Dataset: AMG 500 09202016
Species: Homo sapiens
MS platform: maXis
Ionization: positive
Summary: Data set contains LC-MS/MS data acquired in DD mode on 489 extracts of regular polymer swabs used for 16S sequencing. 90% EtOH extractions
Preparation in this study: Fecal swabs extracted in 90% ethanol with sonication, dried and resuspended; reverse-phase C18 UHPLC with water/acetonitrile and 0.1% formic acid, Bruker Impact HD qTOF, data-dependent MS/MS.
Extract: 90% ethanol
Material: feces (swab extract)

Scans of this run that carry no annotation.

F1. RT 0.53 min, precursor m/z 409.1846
mz,intensity
142.0190,1
275.1166,1
285.1016,1
349.1838,5
407.1886,26
409.1835,100

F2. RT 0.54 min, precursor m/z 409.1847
mz,intensity
349.1803,2
350.1852,1
407.1893,22
409.1837,100

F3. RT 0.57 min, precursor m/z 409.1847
mz,intensity
205.0944,1
349.1798,2
407.1886,36
409.1840,100

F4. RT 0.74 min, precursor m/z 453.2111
mz,intensity
393.2111,6
451.2161,57
453.2115,100

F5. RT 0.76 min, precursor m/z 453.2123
mz,intensity
81.0367,3
98.0977,3
147.1155,3
148.9966,2
156.0777,4
172.0836,3
184.1090,4
195.0756,2
200.1485,4
214.0289,3
231.1274,3
261.1276,3
325.0320,2
331.6905,3
331.8522,2
336.1768,3
344.1154,2
379.0636,2
388.1057,3
392.0992,2
393.2140,16
421.1461,3
431.8350,3
434.1309,3
451.2181,73
453.2096,100

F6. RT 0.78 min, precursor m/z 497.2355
mz,intensity
112.1133,2
114.0600,2
119.0650,2
182.0841,1
186.0848,2
187.0462,2
190.0279,2
228.0324,2
241.9867,2
249.1242,2
250.0952,2
251.1060,2
254.1060,1
264.1100,2
270.1325,2
271.1417,2
299.1506,2
307.0382,2
313.1000,2
328.0821,2
358.0630,2
364.1672,2
374.1435,3
374.1910,2
394.9912,2
437.2333,3
495.2426,32
497.2375,100

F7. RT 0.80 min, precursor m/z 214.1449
mz,intensity
83.0502,11
98.0634,17
107.0478,11
115.0634,9
116.0723,9
122.0979,8
124.0784,12
125.0966,10
126.0910,100
127.0963,12
144.0790,6
154.1159,10
162.0029,8
165.8913,10
166.0739,6
167.0732,16
168.0719,10
169.0211,4
177.1257,8
183.0943,10
190.0510,10
194.9808,12
196.1407,29
214.1471,54

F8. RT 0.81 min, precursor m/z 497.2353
mz,intensity
131.0277,1
132.1006,1
136.0781,1
149.0594,2
149.1337,1
151.0003,2
155.0205,1
214.1463,1
236.0912,2
246.9128,1
256.8702,1
258.1223,1
261.1217,2
270.1378,1
284.1521,1
324.1083,1
325.1487,2
332.1887,1
349.9511,1
350.2019,1
390.0663,2
428.9900,2
437.2323,7
438.2393,2
467.1281,1
494.1934,1
495.2396,22
497.2361,100

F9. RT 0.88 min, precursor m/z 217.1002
mz,intensity
83.0844,4
97.0646,3
110.0697,6
116.0330,5
130.0687,4
143.0696,3
143.9985,5
144.0420,6
144.0812,100
145.0701,5
146.0584,4
152.9533,5
155.0702,5
157.0907,5
160.0520,3
163.9857,4
166.9201,4
170.0552,4
170.0945,7
170.1193,4
173.0812,10
175.0397,6
177.0116,5
198.1834,5
200.0807,5
202.1052,6

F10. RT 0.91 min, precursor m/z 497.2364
mz,intensity
267.1253,2
437.2377,11
438.2437,2
495.2415,53
497.2365,100

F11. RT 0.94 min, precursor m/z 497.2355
mz,intensity
267.1101,3
437.2350,12
495.2405,92
497.2351,100

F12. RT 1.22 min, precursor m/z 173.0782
mz,intensity
84.9615,27
90.9466,4
102.9509,13
127.0779,17
131.9759,9
142.1507,6
148.8364,4
148.9776,10
149.9416,13
157.9816,9
173.0809,100

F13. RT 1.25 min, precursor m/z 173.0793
mz,intensity
90.9021,8
97.0676,14
100.0822,10
109.1034,26
110.1037,4
113.9399,13
121.0253,11
128.9596,7
130.9668,13
144.0808,10
147.9547,11
149.0703,11
149.9401,11
150.0115,13
153.9596,10
155.1057,13
167.9475,11
173.0799,100

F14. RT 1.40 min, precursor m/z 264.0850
mz,intensity
97.0684,9
116.0719,13
133.0656,17
152.0726,17
161.0736,13
172.0229,13
191.1356,10
207.0798,13
218.0926,13
221.0839,5
223.0682,11
228.8973,13
229.1486,27
245.0839,13
248.8649,5
264.0843,100

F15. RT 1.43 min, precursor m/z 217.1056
mz,intensity
91.0527,9
91.9493,11
97.9928,11
110.0728,12
129.0609,8
132.9523,11
133.0996,14
162.0572,11
170.1013,11
174.9282,11
199.1399,6
217.1065,100

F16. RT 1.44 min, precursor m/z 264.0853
mz,intensity
79.0529,13
105.0694,11
117.0406,12
127.9608,12
131.0695,12
134.0382,14
147.1174,9
156.1373,25
163.1200,12
180.0772,16
190.9800,5
206.0771,10
212.0832,8
234.9511,6
235.0363,17
247.0835,14
256.0606,14
264.0869,100

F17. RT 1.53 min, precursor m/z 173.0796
mz,intensity
84.9605,52
90.9001,14
92.9465,11
112.0040,9
122.0191,23
127.0043,18
130.9684,27
136.0706,40
136.9725,5
139.0321,15
148.9765,16
149.9419,12
162.0077,10
173.0802,100

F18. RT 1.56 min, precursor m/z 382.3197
mz,intensity
93.0679,6
156.1402,55
161.0332,8
164.0295,5
167.0667,6
167.0938,6
171.1153,7
173.1020,5
179.1604,6
180.9877,8
182.0507,7
183.1498,100
184.1544,12
199.1359,14
210.0424,6
216.1062,5
238.0621,5
247.0228,5
251.0388,7
255.1431,6
292.1165,7
293.0837,7
293.1435,6
293.1916,10
311.1699,6
317.1257,6
329.1717,5
366.0435,7

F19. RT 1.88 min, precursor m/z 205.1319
mz,intensity
74.9531,6
97.9673,5
108.0833,9
114.9721,7
132.9830,5
134.9661,9
137.0636,9
145.1042,7
164.1054,7
175.1230,8
178.1222,16
186.9499,3
197.1343,7
205.1338,100

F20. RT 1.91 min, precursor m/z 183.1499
mz,intensity
74.9521,4
85.0643,8
97.9691,30
100.9407,7
113.9650,46
115.9796,17
117.9813,4
118.9429,5
125.9622,3
131.9741,48
141.9572,37
142.9568,5
156.1396,89
157.9767,3
159.9693,100
160.9776,8
163.0710,4
164.0702,10
168.9264,4
177.9817,10
180.9910,5
183.1477,54

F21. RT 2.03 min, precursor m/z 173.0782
mz,intensity
97.9896,13
101.0617,11
102.9709,10
107.0102,14
109.1003,16
130.9665,30
131.9284,13
134.0724,12
135.1721,7
143.9980,12
145.0736,13
148.9767,21
149.9390,8
150.0142,48
150.1275,13
162.0101,12
164.9932,11
173.0778,100

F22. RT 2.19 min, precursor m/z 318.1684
mz,intensity
89.0618,14
101.0645,8
105.0343,16
111.0453,10
117.0644,8
121.1045,10
131.0694,9
139.0197,9
149.0630,8
154.9417,9
159.0904,15
165.0498,9
206.1075,9
215.0205,14
220.1153,10
236.1784,9
239.1611,8
252.0415,9
263.2097,9
267.3171,13
274.0167,9
300.9643,9
301.1561,20
316.0134,10
316.1066,9
316.1647,10
316.1904,9
318.1679,100

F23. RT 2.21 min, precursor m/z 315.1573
mz,intensity
105.0366,8
107.0500,7
111.0638,7
120.0834,20
127.0762,8
133.0838,12
139.0554,9
143.0739,7
147.0435,7
148.0559,10
158.0829,6
161.0612,6
163.0290,16
165.0753,8
174.0733,9
207.0566,20
207.0849,7
217.1321,10
226.0028,9
230.0934,7
249.1164,6
251.0829,13
276.1521,7
284.0971,7
307.1295,8
313.1587,12
313.1970,13
315.1563,100

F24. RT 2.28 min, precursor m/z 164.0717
mz,intensity
93.0690,7
105.0473,7
108.0751,7
125.9604,9
126.0564,9
132.0786,7
136.0772,100
137.9379,5
140.0760,9
147.0418,7
152.0427,10
160.0734,7
164.0692,69

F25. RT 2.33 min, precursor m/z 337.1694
mz,intensity
80.0548,18
89.0578,16
98.0380,16
107.0508,15
123.0416,16
133.0839,21
136.0807,15
138.0898,14
143.1194,33
148.0749,35
153.0697,15
166.0863,42
171.1152,16
177.0609,24
177.1147,26
185.1591,15
188.0977,15
190.1273,15
194.0849,24
199.1331,21
207.0542,25
231.1556,17
236.1070,21
271.1606,16
279.3070,20
309.6729,15
319.1246,17
337.1716,100

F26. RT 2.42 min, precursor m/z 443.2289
mz,intensity
89.0592,4
114.1033,6
116.0699,3
124.0805,2
144.0820,2
147.0420,3
189.0574,5
196.0953,3
207.0777,3
225.0899,25
235.0813,2
253.0891,5
255.1156,3
259.1220,2
260.1303,4
261.1308,3
267.1050,2
273.1241,4
302.1498,3
338.1738,8
340.1872,2
380.1931,3
405.1975,3
408.1891,4
441.1686,3
441.2147,4
441.2436,3
443.2286,100

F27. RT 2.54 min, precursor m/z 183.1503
mz,intensity
90.9452,9
109.1027,21
113.9670,49
114.9655,13
115.9797,23
123.1003,8
131.9751,34
133.9794,12
136.9510,10
137.0918,20
141.9527,14
147.9354,10
150.0197,9
151.0716,12
155.1006,5
156.1409,79
159.1060,14
159.9723,100
160.0526,12
164.0693,7
165.0934,11
166.0884,6
168.0550,17
177.9734,16
180.0598,16

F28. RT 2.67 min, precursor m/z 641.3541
mz,intensity
83.0855,4
86.0975,5
89.0615,12
108.0795,5
126.0912,14
133.0894,7
134.0941,4
136.0740,6
150.0907,21
168.1013,33
178.0867,23
179.0827,6
183.0860,4
196.0982,9
206.1058,4
209.0960,5
225.1106,5
261.1634,6
275.1749,10
293.1889,8
319.1635,10
321.1812,100
322.1839,19
638.2507,4
638.3230,14
639.2842,5
639.3613,6
641.3503,8

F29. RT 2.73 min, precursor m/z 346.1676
mz,intensity
107.0485,27
107.0846,31
119.0849,24
127.0757,32
134.1029,24
156.0436,23
159.0833,32
165.0878,47
179.0209,26
196.0959,27
213.1109,23
220.0731,30
229.0440,27
237.0966,25
240.0665,31
257.1288,42
271.1695,23
280.0988,28
283.1032,33
286.1466,28
291.1932,33
311.2428,23
314.1139,28
329.1031,46
329.1683,30
344.1755,63
344.2124,24
346.1645,100

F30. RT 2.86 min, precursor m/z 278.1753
mz,intensity
86.0945,20
112.0770,19
114.1019,7
115.0544,8
122.0721,7
123.0497,13
131.0482,14
136.0744,10
142.1379,12
148.0564,9
149.0621,8
156.1056,14
159.0792,10
160.9524,8
170.0915,8
175.1072,9
180.0953,9
190.0230,8
199.0660,8
199.1413,9
222.1084,8
224.1299,10
227.0419,12
241.1232,13
242.1508,10
260.1958,15
268.9129,8
278.1743,100

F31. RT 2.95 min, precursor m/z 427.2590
mz,intensity
83.0868,7
84.0798,4
116.0625,4
121.0966,4
149.0992,4
154.1233,5
165.0706,4
169.1053,5
175.1155,5
180.1043,5
216.0896,4
233.1660,6
269.1238,5
280.1462,4
295.0999,5
301.1692,4
303.1335,4
304.1410,9
317.1130,5
361.2496,4
365.1377,4
379.1572,4
391.1964,4
408.3374,4
425.1925,8
425.2823,11
425.7315,5
427.2586,100

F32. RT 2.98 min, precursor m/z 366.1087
mz,intensity
90.0519,8
121.0955,14
126.0933,13
143.0750,9
144.0821,14
148.0795,15
161.0630,14
170.1960,9
180.0832,25
193.0850,15
199.0296,10
205.0760,11
206.0861,23
221.0715,11
223.1283,17
227.1846,10
257.1605,9
263.0817,100
264.0851,26
265.0944,10
270.2303,9
273.1583,12
281.0924,22
307.1551,18
309.0882,42
310.0966,10
347.1847,12
364.1916,28

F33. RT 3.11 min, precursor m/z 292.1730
mz,intensity
89.1054,8
98.0604,9
114.1032,15
120.0830,9
131.1301,23
133.0660,15
135.1126,9
150.0931,9
156.1743,12
158.0408,10
159.0462,15
162.0569,8
179.0809,9
183.0312,10
183.1020,10
189.0523,13
194.0893,11
217.0486,19
217.1613,9
223.1338,9
227.1333,10
233.1913,12
234.0699,9
245.1815,9
247.2084,12
252.0731,15
262.0573,10
292.1717,100

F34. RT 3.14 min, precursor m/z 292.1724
mz,intensity
86.0991,9
100.0950,8
107.0513,25
114.1038,33
131.1285,33
157.1146,17
161.0613,16
163.0418,9
166.0853,9
178.0828,10
186.0891,14
189.0581,23
201.0473,9
204.1086,10
206.0736,11
207.0744,13
217.0480,73
218.0783,14
234.0738,17
235.0775,18
241.1783,12
252.1065,14
253.0871,9
263.1564,16
277.0873,9
283.1697,10
290.2703,61
292.1734,100

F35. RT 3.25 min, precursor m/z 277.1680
mz,intensity
77.0388,16
97.0791,17
98.0585,28
107.0507,77
109.1006,14
114.1044,33
117.0719,12
123.0779,17
131.1264,25
132.0836,12
145.0652,13
148.0496,14
157.1102,13
159.0450,24
165.1384,17
187.0464,20
190.0804,19
198.1032,18
199.1084,15
201.0733,13
211.1035,15
219.0890,19
233.1373,12
242.1066,13
248.1439,41
248.2008,13
265.0971,19
277.1677,100

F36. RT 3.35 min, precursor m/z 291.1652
mz,intensity
99.0832,58
105.0347,51
130.0663,46
131.1310,71
137.0596,68
153.1319,47
157.1080,55
171.1179,47
175.0406,64
178.0826,43
181.0690,59
187.0381,42
187.9622,61
193.0664,53
194.0635,45
194.0798,43
202.1078,45
214.0903,42
232.0641,46
234.0780,53
235.0783,80
241.1183,64
265.0870,47
271.2060,74
278.0566,43
279.0591,55
283.1514,100
289.2203,99

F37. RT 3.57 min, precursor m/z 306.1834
mz,intensity
95.0853,5
109.1023,6
121.0660,9
121.1039,6
122.0695,6
123.0821,11
135.0831,12
137.0993,12
150.0669,30
151.0766,100
152.0788,6
161.0989,5
162.0671,15
163.0746,13
175.0749,14
176.0812,7
177.0915,6
185.0978,5
189.0918,33
190.0947,11
191.1079,20
259.1375,6
269.1547,11
270.1634,10
277.1504,6
287.1676,29
288.1690,17
306.1815,77

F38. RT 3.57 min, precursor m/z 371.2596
mz,intensity
105.0708,23
107.0863,21
119.0856,25
129.0687,16
131.0852,16
133.1026,19
143.0865,23
145.1020,62
147.1178,83
148.1172,17
157.1017,37
159.1182,34
171.1169,19
185.1335,14
197.1353,28
199.1469,34
209.1387,15
213.1658,20
301.2145,14
307.2426,15
309.2608,21
325.2546,96
326.2577,25
335.2351,14
353.2477,48
354.2592,16
355.2549,16
371.2638,100

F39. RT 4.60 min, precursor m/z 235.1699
mz,intensity
179.1073,10
235.1692,100

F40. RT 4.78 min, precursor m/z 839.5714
mz,intensity
89.0626,2
117.0714,1
119.0888,1
133.0860,1
337.2945,1
479.3139,1
539.3340,1
597.3790,1
599.3560,2
600.3658,1
659.3810,2
717.4089,1
719.3997,1
720.4078,1
779.4179,2
818.6000,1
819.6037,1
835.6132,3
836.4536,1
836.6210,2
837.4694,3
837.5548,1
837.6125,1
839.5721,100

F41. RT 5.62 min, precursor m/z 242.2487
mz,intensity
85.1025,6
95.0853,4
96.9707,3
121.0641,3
186.0205,3
242.2470,100

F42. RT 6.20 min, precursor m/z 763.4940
mz,intensity
131.0876,2
145.1020,3
311.2909,3
357.2820,5
480.2801,6
643.4158,4
703.4359,3
703.4929,3
761.5023,77
763.4980,100

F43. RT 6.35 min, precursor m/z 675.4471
mz,intensity
87.0464,2
107.0868,3
117.0923,4
134.8779,2
161.1355,3
193.1171,3
196.1467,2
201.0626,2
202.1747,2
233.1754,3
273.1944,2
283.2587,3
284.2672,2
297.2317,3
311.2924,6
345.3078,2
387.2377,2
429.2814,2
438.2824,2
497.3560,2
534.4813,3
536.4957,5
557.3779,2
636.5027,2
672.5100,2
673.4526,54
673.5328,2
675.4462,100

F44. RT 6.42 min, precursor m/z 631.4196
mz,intensity
81.0715,2
85.1037,1
93.0746,2
95.0875,2
119.0877,2
136.0762,2
182.0840,2
204.0861,2
207.0009,1
233.1728,2
242.1018,1
276.1607,1
280.7294,2
315.2146,1
318.2544,1
345.1556,2
363.1528,2
414.2498,1
474.3346,1
553.4324,2
568.4210,4
569.4294,5
571.4259,4
601.3348,2
628.2141,1
629.3672,3
629.4284,34
631.4189,100

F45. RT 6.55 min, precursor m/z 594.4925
mz,intensity
81.0702,37
93.0729,31
95.0507,15
121.1023,25
125.0941,18
131.0847,26
147.1163,23
149.1312,15
151.1518,18
161.1340,16
173.1359,17
203.1401,15
221.1263,16
279.2325,21
311.2950,100
312.3007,25
319.2639,16
329.2806,19
333.2500,17
409.3468,17
416.3670,20
445.3696,21
531.3795,18
575.4642,19
576.4612,27
577.4873,17
591.3875,58
592.4156,31

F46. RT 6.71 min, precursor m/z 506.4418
mz,intensity
106.0773,5
107.0914,4
116.0725,22
121.0935,7
133.0912,7
135.1179,5
147.1114,5
167.0692,5
185.1004,5
203.1721,5
224.1934,5
234.0008,6
238.0474,5
267.2657,5
283.2611,9
287.2758,9
311.2948,100
312.2963,24
376.2878,5
423.3982,4
461.3866,14
470.3394,6
487.3518,5
503.3376,9
503.3883,5
503.4397,14
504.2768,5
506.4383,16

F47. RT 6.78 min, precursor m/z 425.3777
mz,intensity
83.0857,89
91.0542,54
93.0722,71
95.0873,76
105.0712,70
107.0846,83
109.0555,41
121.1013,42
123.1184,64
131.0849,65
133.1004,40
135.1186,77
137.1336,82
145.1015,72
149.1341,65
161.1323,100
163.1497,63
175.1464,68
177.1593,70
187.1494,67
189.1648,84
191.1793,55
215.1772,65
229.1876,43
255.2047,46
407.3665,63
423.3265,61
423.3663,75

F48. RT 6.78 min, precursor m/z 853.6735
mz,intensity
81.0692,1
85.1001,1
119.0878,1
123.1190,1
129.0722,1
133.1002,1
155.0110,1
163.1553,1
175.1310,1
283.2643,3
284.2681,2
285.2803,1
311.2953,5
312.2979,3
437.2345,1
685.3902,1
807.9885,1
832.6132,1
849.7196,3
850.4533,1
850.7317,2
851.5151,1
851.5587,1
851.7216,1
853.6752,100

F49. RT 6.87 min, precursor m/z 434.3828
mz,intensity
85.1041,3
95.0864,6
97.1057,5
98.9851,43
103.0600,5
120.0822,48
121.0943,4
124.9955,3
127.1192,4
133.0815,3
137.0611,4
151.0753,15
163.1135,6
166.0854,58
167.0877,7
168.0708,3
180.1020,3
195.0509,3
201.0895,4
205.1220,6
283.2630,12
311.2960,100
312.3006,23
363.3416,3
390.3036,3
413.2866,3
432.3477,8
432.3784,7

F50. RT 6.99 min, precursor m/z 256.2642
mz,intensity
87.0809,15
89.0621,10
211.2251,4
256.2621,100

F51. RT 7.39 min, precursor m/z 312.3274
mz,intensity
81.0713,6
88.0757,11
98.1047,5
116.1084,11
131.0828,6
135.1258,2
145.1077,6
147.1184,4
153.1587,6
167.1490,7
186.8598,4
187.9372,6
223.2096,7
297.2644,6
297.3310,3
312.3245,100
